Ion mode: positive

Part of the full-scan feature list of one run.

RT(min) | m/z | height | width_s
6.22 | 140.952 | 7.1e1 | 68
6.22 | 133.974 | 6.0e1 | 115
6.22 | 154.966 | 4.8e1 | 198
6.24 | 115.964 | 2.6e2 | 376
6.26 | 138.980 | 7.3e1 | 12
6.26 | 128.949 | 2.8e1 | 16
6.29 | 185.922 | 2.7e1 | 45
6.34 | 128.951 | 3.0e1 | 28
6.36 | 117.960 | 1.2e2 | 269
6.39 | 191.138 | 4.4e1 | 5
6.39 | 544.210 | 3.4e1 | 15
6.41 | 408.985 | 3.8e1 | 9
6.41 | 161.095 | 3.7e1 | 5
6.43 | 543.200 | 1.1e2 | 6
6.43 | 147.938 | 2.7e1 | 7
6.48 | 138.978 | 9.0e1 | 171
6.48 | 112.958 | 2.6e1 | 10
6.51 | 140.950 | 5.7e1 | 9
6.53 | 184.984 | 7.0e1 | 48
6.55 | 184.924 | 2.6e1 | 47
6.58 | 187.924 | 4.4e1 | 24
6.60 | 140.992 | 7.5e1 | 14
6.60 | 140.952 | 7.0e1 | 24
6.60 | 133.976 | 4.4e1 | 14
6.63 | 135.971 | 3.0e1 | 19
6.65 | 397.037 | 4.9e1 | 9
6.65 | 182.961 | 3.2e1 | 17
6.67 | 139.987 | 5.6e1 | 210
6.75 | 130.965 | 3.2e1 | 11
6.84 | 154.969 | 3.2e1 | 7
6.85 | 138.981 | 7.7e1 | 8
6.85 | 114.961 | 3.0e1 | 4
6.94 | 137.964 | 6.5e1 | 257
6.94 | 108.961 | 2.7e1 | 113
6.94 | 135.971 | 2.7e1 | 18
6.96 | 187.920 | 2.7e1 | 8
6.97 | 130.965 | 3.0e1 | 5
7.01 | 125.964 | 4.3e1 | 92
7.06 | 140.950 | 6.8e1 | 15
7.07 | 184.928 | 2.8e1 | 9
